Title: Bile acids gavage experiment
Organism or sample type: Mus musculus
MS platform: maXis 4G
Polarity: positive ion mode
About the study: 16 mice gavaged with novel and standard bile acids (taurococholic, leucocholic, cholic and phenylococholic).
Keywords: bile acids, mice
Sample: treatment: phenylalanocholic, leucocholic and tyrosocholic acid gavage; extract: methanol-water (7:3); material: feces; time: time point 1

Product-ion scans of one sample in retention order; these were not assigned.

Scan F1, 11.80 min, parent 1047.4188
158.966 4
226.950 100
294.899 6
294.937 17
297.999 6
298.971 5
349.125 4
362.920 36
430.918 20
721.950 4

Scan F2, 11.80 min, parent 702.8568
147.106 6
205.120 5
226.955 21
294.940 7
362.920 21
385.181 6
430.916 10
639.493 100
699.508 6
699.624 6

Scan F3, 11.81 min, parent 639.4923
212.136 6
226.943 10
230.990 5
283.261 8
303.228 9
311.293 11
337.152 9
337.262 12
367.122 5
639.487 100

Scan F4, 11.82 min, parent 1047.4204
123.044 9
226.950 100
294.936 15
362.924 76
383.190 9
427.209 9
430.909 35
431.120 7
431.901 10
597.143 7

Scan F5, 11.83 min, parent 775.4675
161.022 2
337.270 4
359.263 2
639.491 100
640.494 37
641.492 10

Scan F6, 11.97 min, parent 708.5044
495.264 49
496.270 14
551.322 72
552.328 32
607.383 58
608.390 33
639.487 100
640.497 41
663.452 31
664.449 12

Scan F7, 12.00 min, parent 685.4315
685.429 100

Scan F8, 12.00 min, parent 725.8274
685.429 100
686.432 43
687.435 10

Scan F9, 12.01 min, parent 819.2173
133.088 8
156.141 9
157.123 16
226.948 18
270.974 7
393.168 7
481.225 6
685.432 100
686.426 41
816.707 8

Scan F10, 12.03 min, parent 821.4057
179.115 5
197.076 4
203.028 7
226.947 5
270.971 6
438.237 4
679.447 6
685.426 100
686.430 51
687.423 11

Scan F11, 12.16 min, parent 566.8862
90.981 26
156.988 7
158.965 19
165.085 7
226.951 100
227.952 8
237.113 11
284.281 8
377.284 7
453.252 13

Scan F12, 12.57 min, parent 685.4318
132.992 3
139.040 3
158.969 5
255.157 3
293.174 4
325.155 3
343.007 3
353.190 3
483.196 3
685.431 100

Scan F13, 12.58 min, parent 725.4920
158.971 11
191.127 9
226.950 15
321.058 6
453.101 8
522.270 6
685.426 100
686.435 24
687.437 10
723.456 7

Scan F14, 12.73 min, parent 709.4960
132.100 8
223.094 7
226.953 7
270.977 7
361.266 6
607.396 6
641.509 100
642.432 7
642.511 74
643.512 15

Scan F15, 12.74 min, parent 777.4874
85.072 5
158.964 12
261.155 5
361.268 5
365.147 5
641.507 100
642.423 6
642.510 43
643.509 6
775.565 6

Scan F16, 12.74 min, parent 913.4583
158.966 11
213.106 2
213.946 2
226.950 100
227.952 4
294.934 11
483.098 2
641.500 4
911.508 3
911.638 2

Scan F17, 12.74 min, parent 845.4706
90.983 11
132.105 5
158.965 89
160.033 6
179.068 6
191.033 6
191.129 5
226.897 8
226.952 100
447.304 5

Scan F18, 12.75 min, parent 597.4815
137.057 5
207.094 5
248.184 5
312.290 6
351.169 5
391.207 5
434.158 5
595.262 5
595.641 6
597.477 100

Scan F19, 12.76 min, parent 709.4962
233.112 4
307.149 4
337.264 3
339.291 3
350.187 3
355.196 3
551.316 3
641.507 100
642.514 33
643.510 10

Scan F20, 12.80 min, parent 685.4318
164.086 6
269.137 6
270.982 7
301.176 8
323.158 7
615.444 9
615.485 26
616.501 13
683.628 6
685.424 100

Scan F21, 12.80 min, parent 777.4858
223.140 4
233.137 4
397.179 3
409.158 4
641.403 3
641.507 100
642.425 5
642.513 41
643.512 11
644.533 4

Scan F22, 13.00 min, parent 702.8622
86.100 10
138.095 7
158.968 11
177.116 7
193.083 10
226.951 100
228.966 12
270.985 8
361.147 7
362.918 12

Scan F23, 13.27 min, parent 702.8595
90.982 2
158.967 16
226.951 100
227.953 5
294.938 3
362.927 22
430.911 4

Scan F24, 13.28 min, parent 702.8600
90.981 3
158.966 16
200.953 2
226.951 100
227.953 3
228.949 3
294.937 3
362.926 19
430.909 9

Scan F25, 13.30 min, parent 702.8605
158.966 16
226.951 100
294.941 4
362.925 24
363.923 2
430.911 7

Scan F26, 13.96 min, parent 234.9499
132.906 13
133.913 13
160.910 21
168.927 32
169.930 12
186.937 21
203.942 18
204.947 100
227.960 11
234.952 18
